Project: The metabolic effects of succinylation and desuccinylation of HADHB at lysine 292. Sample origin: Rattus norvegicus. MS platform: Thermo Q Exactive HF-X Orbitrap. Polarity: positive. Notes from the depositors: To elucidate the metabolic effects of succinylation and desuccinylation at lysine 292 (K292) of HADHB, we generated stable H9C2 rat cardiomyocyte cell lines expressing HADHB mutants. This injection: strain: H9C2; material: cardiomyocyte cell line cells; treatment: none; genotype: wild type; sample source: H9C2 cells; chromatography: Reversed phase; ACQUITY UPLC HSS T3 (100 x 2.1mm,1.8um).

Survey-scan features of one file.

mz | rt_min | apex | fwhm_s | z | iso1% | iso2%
889.8991 | 4.23 | 3.9e6 | 6 | 2 | 99 | -
363.2279 | 4.23 | 3.1e6 | 7 | - | - | -
89.0601 | 4.23 | 2.6e6 | 16 | - | - | -
201.0889 | 4.23 | 1.4e6 | 12 | - | - | -
528.3087 | 4.23 | 1.2e6 | 4 | - | - | -
519.1354 | 4.23 | 1.1e6 | 22 | - | - | -
307.0823 | 4.23 | 9.1e5 | 5 | - | - | -
192.1022 | 4.24 | 2.0e6 | 6 | - | - | -
234.2066 | 4.26 | 4.3e6 | 7 | - | - | -
544.1423 | 4.26 | 2.0e6 | 4 | - | - | -
519.1420 | 4.26 | 1.2e6 | 6 | - | - | -
216.1956 | 4.26 | 1.1e6 | 5 | - | - | -
278.9888 | 4.27 | 1.8e6 | 5 | - | - | -
304.1572 | 4.28 | 8.7e6 | 4 | 1 | 14 | -
659.6712 | 4.28 | 2.1e6 | 13 | - | - | -
400.2913 | 4.28 | 2.0e6 | 5 | - | - | -
835.2024 | 4.28 | 1.8e6 | 4 | - | - | -
398.1715 | 4.28 | 1.4e6 | 4 | - | - | -
376.1896 | 4.28 | 1.2e6 | 4 | - | - | -
710.2208 | 4.29 | 1.8e6 | 27 | - | - | -
397.1800 | 4.29 | 1.8e6 | 5 | - | - | -
433.2405 | 4.29 | 1.4e6 | 5 | - | - | -
119.0494 | 4.29 | 1.4e6 | 4 | - | - | -
370.2429 | 4.29 | 1.2e6 | 4 | - | - | -
509.2978 | 4.29 | 1.0e6 | 5 | - | - | -
225.0424 | 4.32 | 3.1e6 | 5 | - | - | -
183.1381 | 4.32 | 1.1e6 | 14 | - | - | -
223.1317 | 4.32 | 9.0e5 | 20 | - | - | -
519.1355 | 4.32 | 8.9e5 | 33 | - | - | -
792.4197 | 4.33 | 4.9e6 | 5 | - | - | -
659.8260 | 4.33 | 3.2e6 | 8 | - | - | -
793.0235 | 4.33 | 2.4e6 | 5 | - | - | -
257.1359 | 4.33 | 2.3e6 | 8 | - | - | -
792.2214 | 4.33 | 2.1e6 | 5 | 1 | 62 | -
163.1122 | 4.33 | 1.3e6 | 6 | - | - | -
150.0911 | 4.34 | 1.1e6 | 7 | - | - | -
792.8258 | 4.36 | 4.3e6 | 7 | - | - | -
792.6235 | 4.36 | 4.2e6 | 7 | - | - | -
578.1267 | 4.36 | 9.0e5 | 3 | - | - | -
305.2220 | 4.37 | 2.1e6 | 8 | - | - | -
209.0377 | 4.37 | 1.6e6 | 4 | - | - | -
710.3616 | 4.37 | 1.3e6 | 10 | - | - | -
524.1755 | 4.38 | 5.0e6 | 5 | 1 | 27 | -
260.1635 | 4.38 | 5.0e6 | 10 | 1 | 20 | 18
358.1424 | 4.38 | 3.8e6 | 10 | - | - | -
216.1595 | 4.38 | 2.6e6 | 5 | - | - | -
779.6057 | 4.38 | 1.3e6 | 8 | - | - | -
444.3153 | 4.38 | 1.1e6 | 7 | - | - | -
267.1203 | 4.38 | 1.0e6 | 15 | - | - | -
448.2110 | 4.39 | 3.2e6 | 10 | 1 | 26 | -
477.2636 | 4.39 | 2.6e6 | 4 | - | - | -
127.1117 | 4.39 | 1.8e6 | 13 | - | - | -
198.1485 | 4.39 | 1.5e6 | 6 | - | - | -
576.2472 | 4.39 | 1.4e6 | 8 | - | - | -
440.1861 | 4.39 | 1.4e6 | 4 | - | - | -
337.1242 | 4.39 | 1.2e6 | 4 | - | - | -
637.3633 | 4.39 | 1.2e6 | 5 | - | - | -
218.1209 | 4.41 | 6.5e6 | 5 | - | - | -
235.1309 | 4.41 | 9.7e5 | 5 | - | - | -
177.1269 | 4.42 | 2.5e6 | 5 | - | - | -
621.6966 | 4.42 | 1.7e6 | 7 | - | - | -
243.1569 | 4.42 | 9.6e5 | 6 | - | - | -
340.1579 | 4.43 | 4.7e6 | 4 | 1 | 20 | -
714.5577 | 4.43 | 1.4e6 | 6 | - | - | -
229.1431 | 4.43 | 1.4e6 | 12 | - | - | -
659.8986 | 4.43 | 1.3e6 | 16 | - | - | -
882.4308 | 4.43 | 1.3e6 | 7 | - | - | -
589.2998 | 4.44 | 7.0e6 | 4 | 1 | 31 | -
611.2806 | 4.44 | 5.1e6 | 4 | - | - | -
329.1537 | 4.44 | 3.1e6 | 9 | - | - | -
129.1276 | 4.44 | 2.3e6 | 15 | - | - | -
166.1060 | 4.44 | 1.7e6 | 4 | - | - | -
486.2362 | 4.44 | 1.7e6 | 4 | - | - | -
188.1280 | 4.44 | 1.6e6 | 7 | - | - | -
353.1873 | 4.44 | 1.6e6 | 4 | - | - | -
881.7728 | 4.44 | 1.5e6 | 6 | - | - | -
124.1120 | 4.44 | 1.2e6 | 3 | - | - | -
267.1578 | 4.44 | 9.6e5 | 7 | - | - | -
161.0596 | 4.44 | 9.5e5 | 4 | - | - | -
314.1784 | 4.44 | 9.1e5 | 4 | - | - | -
198.0047 | 4.45 | 4.6e6 | 5 | - | - | -
273.0909 | 4.45 | 1.4e6 | 4 | - | - | -
508.7061 | 4.45 | 1.3e6 | 5 | - | - | -
207.0999 | 4.45 | 1.3e6 | 7 | - | - | -
266.1419 | 4.45 | 9.2e5 | 3 | - | - | -
604.2192 | 4.45 | 9.0e5 | 3 | - | - | -
183.0788 | 4.47 | 4.4e6 | 7 | - | - | -
880.6636 | 4.47 | 1.1e6 | 8 | - | - | -
621.8182 | 4.47 | 1.0e6 | 12 | - | - | -
521.2932 | 4.48 | 2.1e6 | 5 | - | - | -
309.2280 | 4.49 | 2.0e6 | 7 | - | - | -
163.0751 | 4.50 | 5.4e6 | 5 | - | - | -
301.1610 | 4.50 | 1.0e6 | 10 | - | - | -
210.0222 | 4.50 | 9.6e5 | 4 | - | - | -
526.2229 | 4.52 | 3.1e6 | 5 | 1 | 37 | -
83.0656 | 4.52 | 1.2e6 | 7 | - | - | -
786.3461 | 4.53 | 2.3e6 | 5 | 1 | 51 | -
187.0646 | 4.53 | 1.5e6 | 9 | - | - | -
556.1453 | 4.54 | 1.7e6 | 4 | - | - | -
130.1226 | 4.54 | 1.1e6 | 3 | - | - | -
144.1381 | 4.55 | 2.4e6 | 5 | - | - | -
149.0365 | 4.55 | 1.6e6 | 4 | - | - | -
565.3173 | 4.55 | 1.5e6 | 4 | - | - | -
714.7218 | 4.55 | 1.5e6 | 7 | - | - | -
239.1257 | 4.55 | 1.3e6 | 8 | - | - | -
157.0249 | 4.57 | 5.8e6 | 5 | - | - | -
165.0113 | 4.57 | 2.2e6 | 5 | - | - | -
177.5382 | 4.57 | 1.5e6 | 4 | - | - | -
779.1398 | 4.57 | 1.4e6 | 10 | - | - | -
659.6717 | 4.57 | 1.3e6 | 8 | - | - | -
161.0961 | 4.57 | 1.1e6 | 9 | - | - | -
370.2804 | 4.57 | 1.1e6 | 4 | - | - | -
166.0306 | 4.57 | 9.4e5 | 4 | - | - | -
171.1495 | 4.58 | 3.7e6 | 10 | - | - | -
296.1616 | 4.58 | 2.5e6 | 3 | - | - | -
291.2361 | 4.58 | 2.3e6 | 7 | - | - | -
933.4062 | 4.58 | 1.6e6 | 7 | - | - | -
225.0423 | 4.58 | 1.6e6 | 5 | - | - | -
574.2221 | 4.58 | 1.1e6 | 5 | - | - | -
340.1949 | 4.58 | 9.1e5 | 3 | - | - | -
271.1107 | 4.59 | 2.4e6 | 4 | - | - | -
865.4334 | 4.59 | 1.2e6 | 4 | - | - | -
347.1643 | 4.61 | 2.2e6 | 5 | - | - | -
243.1569 | 4.61 | 1.9e6 | 3 | - | - | -
95.0497 | 4.61 | 1.9e6 | 5 | - | - | -
233.1159 | 4.61 | 1.6e6 | 21 | - | - | -
345.1864 | 4.61 | 1.3e6 | 4 | - | - | -
267.1226 | 4.62 | 2.3e6 | 6 | - | - | -
340.2320 | 4.62 | 1.7e6 | 5 | - | - | -
472.1569 | 4.62 | 1.7e6 | 4 | - | - | -
556.2303 | 4.63 | 4.6e6 | 4 | 1 | 26 | -
167.1064 | 4.63 | 3.2e6 | 10 | - | - | -
254.1211 | 4.63 | 2.0e6 | 4 | - | - | -
343.1134 | 4.63 | 1.8e6 | 5 | - | - | -
295.1515 | 4.63 | 1.1e6 | 16 | - | - | -
172.1697 | 4.64 | 1.5e6 | 12 | - | - | -
209.1176 | 4.64 | 1.2e6 | 8 | - | - | -
722.8860 | 4.65 | 3.0e6 | 6 | 2 | 72 | -
318.1737 | 4.65 | 2.5e6 | 6 | - | - | -
414.3058 | 4.65 | 2.1e6 | 5 | - | - | -
180.0475 | 4.65 | 1.8e6 | 4 | - | - | -
173.0857 | 4.65 | 1.6e6 | 7 | - | - | -
253.1428 | 4.65 | 1.1e6 | 36 | - | - | -
324.1796 | 4.68 | 1.0e6 | 10 | - | - | -
660.7456 | 4.68 | 9.6e5 | 8 | - | - | -
318.3000 | 4.69 | 1.4e6 | 9 | - | - | -
326.1401 | 4.69 | 1.1e6 | 4 | - | - | -
357.0865 | 4.71 | 9.7e6 | 6 | 1 | 19 | -
114.0376 | 4.71 | 8.8e6 | 7 | - | - | -
307.1112 | 4.71 | 2.5e6 | 7 | - | - | -
189.0690 | 4.71 | 1.9e6 | 5 | - | - | -
236.0430 | 4.71 | 1.6e6 | 5 | - | - | -
709.7936 | 4.71 | 1.4e6 | 4 | - | - | -
217.0810 | 4.71 | 1.3e6 | 11 | - | - | -
367.2367 | 4.71 | 1.2e6 | 5 | - | - | -
248.5697 | 4.71 | 1.2e6 | 4 | - | - | -
373.0614 | 4.71 | 9.4e5 | 4 | - | - | -
352.1336 | 4.72 | 3.4e6 | 6 | - | - | -
621.4427 | 4.72 | 2.5e6 | 8 | - | - | -
384.2601 | 4.72 | 2.2e6 | 6 | - | - | -
516.1841 | 4.72 | 1.7e6 | 10 | - | - | -
232.1008 | 4.73 | 3.3e6 | 5 | - | - | -
177.1270 | 4.73 | 2.5e6 | 7 | - | - | -
458.3319 | 4.73 | 2.0e6 | 5 | - | - | -
256.0459 | 4.73 | 1.3e6 | 4 | - | - | -
610.1852 | 4.74 | 1.8e6 | 77 | - | - | -
462.2270 | 4.74 | 1.2e6 | 11 | - | - | -
618.2504 | 4.74 | 9.7e5 | 4 | - | - | -
261.1121 | 4.74 | 9.5e5 | 4 | - | - | -
779.1394 | 4.75 | 1.1e6 | 10 | - | - | -
169.0856 | 4.78 | 1.7e6 | 5 | - | - | -
356.1897 | 4.78 | 1.6e6 | 8 | - | - | -
853.4385 | 4.78 | 1.3e6 | 4 | - | - | -
242.1751 | 4.78 | 1.3e6 | 4 | - | - | -
542.2330 | 4.78 | 1.0e6 | 7 | - | - | -
286.0925 | 4.79 | 4.7e6 | 4 | - | - | -
354.1383 | 4.79 | 2.2e6 | 7 | - | - | -
397.1795 | 4.79 | 1.9e6 | 5 | - | - | -
428.2841 | 4.79 | 1.5e6 | 4 | - | - | -
193.1227 | 4.79 | 1.2e6 | 38 | - | - | -
281.1378 | 4.79 | 9.2e5 | 20 | - | - | -
133.1013 | 4.80 | 2.3e6 | 7 | - | - | -
83.0666 | 4.80 | 9.6e5 | 10 | - | - | -
230.1750 | 4.82 | 6.5e6 | 5 | - | - | -
212.1644 | 4.82 | 4.5e6 | 5 | - | - | -
494.1409 | 4.82 | 2.2e6 | 4 | - | - | -
342.1367 | 4.82 | 1.7e6 | 11 | - | - | -
343.1138 | 4.82 | 1.6e6 | 4 | - | - | -
391.2592 | 4.82 | 9.8e5 | 7 | - | - | -
157.1221 | 4.83 | 2.0e6 | 4 | - | - | -
261.1267 | 4.84 | 6.4e6 | 7 | - | - | -
144.9823 | 4.84 | 2.0e6 | 228 | - | - | -
574.2220 | 4.84 | 1.1e6 | 10 | - | - | -
598.8262 | 4.84 | 1.1e6 | 6 | - | - | -
389.1132 | 4.85 | 1.3e6 | 4 | - | - | -
709.9364 | 4.85 | 1.2e6 | 10 | - | - | -
616.2334 | 4.85 | 1.2e6 | 4 | - | - | -
364.1208 | 4.88 | 3.1e6 | 6 | - | - | -
249.1471 | 4.89 | 2.2e6 | 6 | - | - | -
297.1373 | 4.89 | 2.1e6 | 5 | - | - | -
